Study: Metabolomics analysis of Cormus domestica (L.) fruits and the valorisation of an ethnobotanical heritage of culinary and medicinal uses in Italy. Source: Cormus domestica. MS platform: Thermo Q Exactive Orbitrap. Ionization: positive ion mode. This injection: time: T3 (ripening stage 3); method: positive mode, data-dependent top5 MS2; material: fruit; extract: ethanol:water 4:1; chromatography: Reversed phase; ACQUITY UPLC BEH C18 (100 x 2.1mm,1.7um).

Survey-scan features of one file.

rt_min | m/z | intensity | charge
6.85 | 543.312 | 6.2e5 | 2
6.86 | 480.303 | 6.1e6 | 2
6.86 | 486.298 | 2.6e6 | 2
6.86 | 922.706 | 2.0e6 | -
6.86 | 475.872 | 1.7e6 | 2
6.86 | 103.070 | 1.3e6 | -
6.86 | 950.737 | 1.2e6 | 1
6.86 | 506.812 | 1.2e6 | -
6.86 | 479.801 | 1.1e6 | -
6.86 | 241.142 | 1.1e6 | -
6.86 | 103.073 | 1.0e6 | -
6.86 | 943.635 | 7.0e5 | -
6.87 | 509.319 | 2.8e6 | 2
6.87 | 327.141 | 1.7e6 | -
6.87 | 323.146 | 1.5e6 | -
6.87 | 315.178 | 1.1e6 | -
6.87 | 169.122 | 1.1e6 | -
6.87 | 483.312 | 9.5e5 | 2
6.87 | 181.029 | 8.1e5 | -
6.87 | 322.186 | 6.4e5 | -
6.87 | 219.047 | 5.5e5 | -
6.87 | 241.029 | 5.0e5 | -
6.89 | 141.958 | 2.6e6 | -
6.90 | 153.127 | 3.4e6 | -
6.90 | 162.991 | 1.3e6 | -
6.90 | 221.115 | 1.0e6 | -
6.90 | 331.217 | 6.5e5 | -
6.91 | 193.120 | 4.3e6 | -
6.91 | 263.162 | 1.6e6 | -
6.91 | 223.169 | 1.1e6 | -
6.91 | 341.157 | 6.1e5 | -
6.93 | 415.649 | 1.1e6 | 3
6.93 | 622.969 | 1.1e6 | 2
6.93 | 633.960 | 9.5e5 | 2
6.93 | 422.976 | 9.4e5 | 3
6.93 | 430.303 | 9.0e5 | 3
6.93 | 305.136 | 6.9e5 | -
6.94 | 140.068 | 1.1e6 | -
6.94 | 157.122 | 1.0e6 | -
6.95 | 225.109 | 4.5e6 | 1
6.95 | 181.122 | 3.1e6 | -
6.95 | 241.177 | 1.8e6 | -
6.95 | 313.162 | 1.7e6 | -
6.95 | 239.161 | 1.6e6 | -
6.95 | 203.104 | 1.5e6 | -
6.95 | 171.138 | 1.2e6 | -
6.95 | 199.133 | 7.9e5 | -
6.95 | 231.159 | 6.9e5 | -
6.97 | 277.141 | 2.9e6 | 1
6.97 | 385.183 | 1.9e6 | 1
6.97 | 237.148 | 1.7e6 | -
6.97 | 263.125 | 1.0e6 | -
6.97 | 376.233 | 5.7e5 | -
6.97 | 379.173 | 5.1e5 | -
6.98 | 311.146 | 6.5e6 | 1
6.98 | 309.167 | 2.0e6 | 1
6.98 | 325.162 | 1.2e6 | -
6.98 | 334.222 | 1.1e6 | -
6.98 | 337.162 | 8.6e5 | -
6.98 | 327.121 | 5.5e5 | -
6.98 | 216.159 | 5.3e5 | -
7.00 | 173.985 | 3.9e6 | -
7.00 | 279.157 | 2.7e6 | 1
7.00 | 297.167 | 1.5e6 | -
7.00 | 455.225 | 6.5e5 | -
7.00 | 302.232 | 5.7e5 | -
7.01 | 453.209 | 1.7e6 | -
7.01 | 265.177 | 1.3e6 | -
7.01 | 355.173 | 1.3e6 | -
7.01 | 274.201 | 8.1e5 | -
7.02 | 191.104 | 5.1e5 | -
7.04 | 1040.745 | 5.8e6 | 1
7.04 | 528.859 | 2.9e6 | 2
7.04 | 390.801 | 1.1e6 | -
7.04 | 143.034 | 1.0e6 | -
7.04 | 540.841 | 9.5e5 | -
7.04 | 565.861 | 9.1e5 | 2
7.04 | 543.405 | 8.5e5 | -
7.04 | 539.855 | 7.3e5 | 2
7.04 | 257.175 | 5.8e5 | -
7.04 | 179.107 | 5.4e5 | -
7.05 | 289.096 | 2.8e6 | -
7.05 | 243.099 | 2.7e6 | -
7.05 | 234.170 | 1.8e6 | -
7.05 | 233.091 | 1.5e6 | -
7.05 | 98.984 | 1.3e6 | -
7.05 | 236.185 | 1.2e6 | -
7.05 | 145.122 | 1.2e6 | -
7.05 | 280.212 | 7.6e5 | -
7.05 | 149.081 | 5.8e5 | -
7.05 | 248.185 | 5.1e5 | -
7.06 | 266.196 | 1.2e6 | -
7.06 | 211.109 | 1.0e6 | -
7.08 | 241.177 | 2.7e6 | -
7.08 | 201.185 | 6.6e5 | -
7.09 | 261.206 | 1.7e6 | -
7.09 | 409.147 | 6.4e5 | -
7.10 | 311.146 | 2.5e6 | -
7.10 | 177.088 | 1.3e6 | -
7.12 | 321.167 | 1.0e6 | -
7.12 | 265.105 | 1.0e6 | -
7.12 | 233.115 | 5.5e5 | -
7.13 | 369.188 | 2.0e6 | 1
7.13 | 313.162 | 1.9e6 | -
7.13 | 162.991 | 1.3e6 | -
7.13 | 143.034 | 8.8e5 | -
7.13 | 211.131 | 6.3e5 | -
7.13 | 305.136 | 5.5e5 | -
7.14 | 427.230 | 1.3e6 | -
7.14 | 263.162 | 1.2e6 | -
7.16 | 214.089 | 2.8e6 | -
7.16 | 265.141 | 2.1e6 | -
7.16 | 236.071 | 2.1e6 | -
7.16 | 207.174 | 7.8e5 | -
7.16 | 243.159 | 6.3e5 | -
7.17 | 244.206 | 4.7e6 | 1
7.17 | 265.177 | 3.8e6 | 1
7.17 | 241.177 | 1.4e6 | -
7.17 | 271.130 | 1.1e6 | -
7.17 | 249.148 | 1.1e6 | -
7.17 | 149.132 | 8.6e5 | -
7.17 | 225.185 | 8.4e5 | -
7.18 | 217.120 | 6.6e5 | -
7.20 | 283.188 | 2.0e6 | -
7.20 | 383.204 | 1.7e6 | 1
7.20 | 162.991 | 1.2e6 | -
7.20 | 566.428 | 7.4e5 | -
7.20 | 305.172 | 7.0e5 | -
7.21 | 279.157 | 6.2e6 | 1
7.21 | 239.164 | 2.5e6 | -
7.21 | 588.409 | 1.0e6 | 2
7.21 | 221.153 | 8.9e5 | -
7.21 | 336.290 | 6.1e5 | -
7.21 | 577.418 | 5.5e5 | -
7.21 | 357.188 | 5.4e5 | -
7.21 | 302.233 | 5.0e5 | -
7.22 | 277.141 | 3.4e6 | 1
7.22 | 439.230 | 1.4e6 | 1
7.22 | 469.241 | 6.5e5 | -
7.22 | 300.217 | 5.1e5 | -
7.24 | 217.143 | 5.1e6 | 1
7.24 | 203.128 | 3.3e6 | -
7.24 | 353.193 | 1.6e6 | -
7.24 | 311.183 | 1.2e6 | -
7.24 | 185.117 | 8.0e5 | -
7.25 | 143.034 | 1.0e6 | -
7.26 | 162.991 | 1.1e6 | -
7.26 | 235.169 | 8.3e5 | -
7.26 | 288.217 | 5.2e5 | -
7.28 | 265.105 | 4.7e6 | 1
7.28 | 334.274 | 3.3e6 | 1
7.28 | 401.214 | 2.8e6 | 1
7.28 | 113.060 | 2.4e6 | -
7.28 | 271.190 | 1.2e6 | -
7.29 | 307.152 | 2.0e6 | -
7.29 | 209.151 | 1.9e6 | -
7.29 | 151.148 | 9.2e5 | -
7.29 | 263.125 | 9.0e5 | -
7.29 | 285.169 | 9.0e5 | -
7.29 | 327.178 | 8.7e5 | -
7.29 | 169.159 | 6.9e5 | -
7.29 | 469.204 | 5.7e5 | -
7.30 | 144.138 | 2.9e6 | -
7.30 | 261.146 | 2.9e6 | -
7.30 | 135.080 | 1.0e6 | -
7.32 | 241.141 | 3.5e6 | 1
7.32 | 209.115 | 2.6e6 | -
7.32 | 187.133 | 1.8e6 | -
7.32 | 367.173 | 1.0e6 | -
7.33 | 239.162 | 3.5e6 | 1
7.33 | 199.169 | 1.0e6 | -
7.33 | 214.216 | 5.1e5 | -
7.35 | 293.172 | 4.7e6 | 1
7.35 | 277.141 | 1.8e6 | -
7.35 | 223.130 | 1.7e6 | -
7.35 | 513.267 | 7.9e5 | -
7.35 | 215.164 | 5.8e5 | -
7.35 | 133.101 | 5.0e5 | -
7.36 | 265.105 | 3.7e6 | -
7.37 | 644.951 | 1.9e6 | 2
7.37 | 622.970 | 9.7e5 | 2
7.37 | 244.227 | 9.3e5 | -
7.37 | 443.225 | 8.8e5 | -
7.39 | 195.078 | 2.4e6 | -
7.39 | 173.096 | 1.4e6 | -
7.39 | 337.198 | 1.1e6 | -
7.39 | 143.034 | 9.9e5 | -
7.39 | 319.188 | 9.5e5 | -
7.39 | 297.206 | 6.0e5 | -
7.40 | 381.188 | 1.7e6 | -
7.40 | 239.125 | 1.5e6 | -
7.40 | 263.125 | 5.7e5 | -
7.41 | 265.177 | 3.8e6 | -
7.41 | 162.992 | 1.3e6 | -
7.41 | 178.123 | 6.3e5 | -
7.43 | 389.251 | 1.6e6 | 1
7.43 | 235.130 | 8.4e5 | -
7.44 | 139.054 | 1.5e6 | -
7.45 | 191.164 | 6.6e6 | 1
7.45 | 353.193 | 2.1e6 | -
